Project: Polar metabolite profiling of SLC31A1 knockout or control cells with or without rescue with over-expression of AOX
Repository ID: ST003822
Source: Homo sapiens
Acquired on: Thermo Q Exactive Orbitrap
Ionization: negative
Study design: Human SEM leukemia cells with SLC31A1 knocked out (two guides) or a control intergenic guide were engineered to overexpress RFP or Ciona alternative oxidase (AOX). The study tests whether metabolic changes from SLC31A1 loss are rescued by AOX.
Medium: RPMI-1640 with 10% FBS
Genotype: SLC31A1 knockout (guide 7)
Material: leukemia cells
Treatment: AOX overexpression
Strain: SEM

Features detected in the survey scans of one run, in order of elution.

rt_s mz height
7 128.036 3.0e5
7 129.020 3.0e5
12 145.015 2.6e5
15 128.036 3.4e5
19 89.025 3.0e5
25 129.020 3.0e5
29 121.030 3.3e5
29 145.014 2.5e5
33 145.015 2.6e5
39 89.025 3.3e5
39 129.020 3.1e5
49 128.035 3.1e5
50 145.015 2.7e5
57 80.965 4.7e5
57 128.035 3.5e5
57 129.020 3.3e5
64 128.035 3.3e5
64 89.025 3.2e5
67 121.030 3.3e5
74 80.965 4.6e5
76 145.014 2.5e5
87 819.524 1.0e5
87 867.524 9.0e4
89 747.522 3.0e5
89 775.556 1.4e5
89 865.510 1.1e5
89 773.541 9.3e4
89 332.175 7.8e4
90 534.302 1.1e5
90 654.306 1.4e6
90 325.185 1.4e6
90 311.169 1.4e6
90 883.542 8.3e5
90 297.154 5.7e5
90 836.552 4.0e5
90 786.536 4.0e5
90 484.306 3.7e5
90 339.201 3.5e5
90 834.534 3.4e5
90 760.520 3.2e5
90 810.535 3.0e5
90 838.568 2.3e5
90 863.573 2.1e5
90 812.550 2.0e5
90 626.275 1.8e5
90 911.572 1.8e5
90 857.526 1.6e5
90 98.398 1.6e5
90 298.944 1.3e5
90 265.148 1.3e5
90 774.547 1.3e5
90 393.770 1.2e5
90 434.310 1.1e5
90 913.585 1.1e5
90 463.265 1.1e5
90 814.564 7.3e4
90 392.761 7.0e4
91 312.291 4.7e5
91 328.287 1.1e5
92 284.260 5.5e5
92 861.558 3.4e5
92 179.017 2.2e5
92 351.006 1.8e5
92 334.001 1.5e5
92 282.280 1.4e5
92 776.564 1.4e5
92 248.582 1.0e5
93 766.547 1.0e6
93 722.518 6.0e5
93 750.551 5.4e5
93 764.530 4.8e5
93 447.136 4.7e5
93 742.543 3.8e5
93 185.969 2.4e5
93 290.991 2.0e5
93 108.003 1.9e5
93 241.218 1.6e5
93 746.517 1.5e5
93 738.512 1.5e5
93 416.948 1.3e5
93 278.984 1.3e5
93 229.987 1.2e5
93 289.024 1.1e5
93 182.028 1.1e5
93 336.328 1.0e5
93 279.234 9.0e4
93 288.016 7.8e4
93 867.567 7.4e4
94 265.029 1.1e6
94 275.980 7.6e5
94 281.249 5.7e5
94 260.993 4.7e5
94 420.034 4.4e5
94 259.985 4.3e5
94 391.025 3.6e5
94 336.018 2.2e5
94 383.000 2.2e5
94 422.766 1.9e5
94 337.013 1.8e5
94 410.979 1.6e5
94 409.985 1.4e5
94 277.991 1.1e5
94 180.013 6.4e5
94 224.003 4.4e5
94 227.202 4.2e5
94 151.981 3.2e5
94 248.081 3.2e5
94 257.990 3.2e5
94 305.019 3.1e5
94 168.966 3.0e5
94 748.535 3.0e5
94 871.597 2.6e5
94 122.991 2.4e5
94 423.231 2.1e5
94 269.249 2.1e5
94 105.751 2.0e5
94 94.753 1.8e5
94 363.978 1.7e5
94 318.999 1.7e5
94 341.061 1.5e5
94 210.041 1.4e5
94 225.010 1.2e5
94 294.983 9.6e4
94 154.985 9.3e4
94 878.979 8.0e4
94 168.984 8.0e4
94 289.981 7.7e4
94 94.226 7.0e4
94 253.217 6.9e4
94 243.180 6.9e4
96 458.971 1.2e5
96 408.981 9.8e5
96 276.988 8.3e5
96 868.579 5.9e5
96 798.255 3.8e5
96 212.003 3.8e5
96 844.578 2.8e5
96 244.009 2.2e5
96 866.561 1.5e5
96 854.600 1.4e5
96 223.029 1.3e5
96 269.212 1.2e5
96 316.011 1.2e5
96 828.581 1.2e5
96 239.140 1.1e5
96 388.061 1.1e5
96 230.995 9.9e4
96 893.581 9.9e4
96 308.991 9.0e4
96 150.015 9.0e4
96 225.928 8.9e4
96 297.244 7.2e4
96 448.138 7.2e4
97 364.989 1.2e6
97 309.171 6.7e5
97 548.967 4.2e5
97 485.992 2.5e5
97 550.962 2.0e5
97 274.003 1.6e5
97 239.060 1.5e5
97 233.155 1.0e5
97 846.595 1.1e6
97 792.545 8.2e5
97 870.594 5.3e5
97 842.563 4.0e5
97 894.593 1.6e5
97 896.609 1.4e5
97 768.558 1.4e5
97 239.129 1.3e5
97 277.145 1.1e5
97 856.614 1.0e5
97 271.228 9.0e4
97 354.102 6.9e4
99 820.576 1.4e6
99 818.561 5.4e5
99 269.140 1.5e5
99 205.160 1.3e5
99 258.008 1.1e5
99 336.013 9.9e4
99 123.009 8.4e4
99 116.929 8.2e4
99 321.001 7.9e4
99 832.576 6.8e4
99 699.567 6.7e4
100 528.273 2.0e5
100 185.155 1.4e5
100 743.547 1.3e5
100 874.623 7.6e4
102 763.567 5.5e5
102 135.030 4.3e5
102 87.045 9.4e4
102 616.476 8.1e4
102 804.582 7.2e4
103 716.528 1.1e5
103 806.597 1.1e5
103 795.564 8.0e4
103 738.512 7.7e4
103 211.134 7.5e4
103 213.150 7.1e4
104 498.290 1.3e5
105 138.002 4.2e5
105 860.617 1.3e5
105 124.023 1.1e5
105 226.030 1.1e5
105 154.003 1.0e5
105 96.970 9.4e4
105 94.114 9.0e4
105 140.018 9.0e4
105 249.150 7.5e4
105 423.221 7.5e4
106 192.049 6.9e5
106 289.102 1.7e5
106 426.990 1.3e5
106 584.359 1.3e5
106 114.020 7.0e4
108 333.092 4.8e5
108 165.041 4.0e5
108 776.565 9.0e4
108 130.993 7.0e4
109 378.942 8.6e4
109 458.971 1.3e5
109 863.573 8.9e4
109 790.550 8.1e4
110 549.960 7.9e5
110 349.978 2.0e5
111 257.982 7.7e4
111 139.023 7.2e4
114 378.987 3.5e5
114 744.559 3.0e5
114 378.975 1.4e5
114 332.975 1.1e5
114 379.201 1.0e5
114 297.048 7.6e4
114 157.051 7.1e4
114 154.985 7.0e4
114 807.601 6.9e4
115 506.979 1.7e5
115 226.030 1.2e5
115 108.004 1.1e5
116 639.902 9.3e4
117 848.610 5.4e5
117 135.030 3.6e5
117 393.022 1.8e5
117 354.963 1.3e5
117 212.012 1.3e5
117 352.982 1.2e5
117 423.224 9.9e4
117 213.186 9.7e4
117 226.182 9.3e4
117 778.575 7.4e4
118 456.973 2.7e5
118 350.985 1.9e5
118 158.127 1.6e5
118 85.030 1.2e5
118 378.808 8.5e4
118 129.031 7.6e4
120 251.483 1.0e5
120 71.014 7.7e4
121 185.119 1.1e5
121 198.955 8.3e4
121 124.023 7.7e4
121 304.057 7.0e4
122 284.050 6.8e4
123 302.061 1.3e6
123 242.177 7.7e5
123 171.139 5.6e5
123 347.055 4.2e5
123 770.061 2.4e5
123 378.024 2.3e5
123 209.009 2.0e5
123 745.562 1.3e5
123 123.015 1.2e5
123 154.996 9.0e4
123 258.921 6.7e4
124 393.982 1.1e5
124 348.047 8.7e4
124 116.035 6.7e4
125 303.064 2.0e5
126 157.124 1.4e6
126 135.030 3.9e5
126 279.045 3.0e5
126 457.054 2.6e5
126 295.898 1.3e5
126 850.616 8.4e4
126 185.987 8.3e4
127 143.108 8.2e5
127 154.088 9.8e4
127 151.010 7.9e4
127 123.009 6.9e4
129 268.073 1.5e5
129 448.308 1.0e5
129 112.999 9.5e4
129 187.098 8.4e4
129 84.009 8.2e4
129 177.092 8.1e4
129 458.058 6.6e4
130 272.063 2.4e5
130 570.041 2.4e5
130 323.035 1.4e5
130 201.114 1.2e5
130 254.052 9.4e4
130 149.010 7.9e4
130 229.959 7.0e4
132 129.092 7.0e5
132 178.984 3.4e5
132 123.010 1.4e5
132 236.003 1.4e5
132 197.996 1.2e5
133 161.036 1.4e6
133 199.976 1.1e6
133 125.988 9.0e5
133 126.996 5.5e5
133 201.973 4.2e5
133 182.046 2.9e5
133 148.988 2.8e5
133 141.983 2.8e5
133 179.000 2.3e5
133 197.013 2.0e5
133 503.980 1.1e5
133 482.255 9.9e4
133 228.161 9.6e4
133 137.941 8.8e4
133 280.048 8.4e4
133 168.984 7.0e4
134 647.992 7.5e5
134 648.986 5.1e5
134 320.089 1.7e5
135 76.970 3.6e5
135 179.000 3.2e5
135 148.988 2.7e5
135 127.985 2.1e5
135 277.029 1.2e5
135 547.078 1.1e5
135 182.038 1.0e5
135 191.047 8.5e4
135 153.031 7.7e4
135 194.006 6.6e4
136 257.981 1.3e5
136 115.076 1.0e6
136 129.056 5.9e5
136 178.984 3.3e5
136 385.035 1.2e5
136 151.000 9.9e4
136 88.988 8.5e4
136 199.010 8.0e4
137 463.040 7.5e4
138 661.058 5.3e5
138 475.111 5.3e5
138 136.054 3.9e5
138 133.041 3.4e5
138 107.062 3.0e5
138 137.024 1.8e5
138 137.063 1.5e5
138 112.988 1.4e5
138 149.043 1.4e5
138 96.009 1.2e5
138 185.112 1.1e5
138 205.160 1.0e5
138 114.020 8.1e4
138 312.055 7.0e4
139 477.037 1.0e5
139 179.002 2.8e5
139 135.051 2.0e5
139 135.013 1.3e5
139 267.099 8.4e4
139 185.987 7.5e4
139 142.999 7.1e4
141 381.982 3.6e5
141 133.995 2.8e5
141 149.072 2.1e5
141 182.987 1.5e5
141 183.103 1.3e5
141 171.067 1.2e5
141 153.023 1.0e5
141 121.998 9.8e4
141 71.890 7.2e4
141 235.036 7.1e4
141 411.039 6.6e4
142 177.031 9.3e5
142 179.992 4.5e5
142 462.045 3.1e5
142 135.015 1.8e5
142 178.929 1.8e5
142 148.946 1.6e5
142 173.119 1.1e5
142 140.035 9.6e4
142 312.997 8.8e4
142 94.030 7.6e4
144 179.000 3.7e5
144 148.988 3.2e5
144 93.035 2.4e5
144 483.023 2.0e5
144 123.010 1.8e5
144 137.072 8.8e4
144 193.017 8.2e4
144 194.007 7.7e4
144 168.984 7.4e4
145 149.036 1.3e6
145 178.984 3.9e5
145 380.056 3.6e5
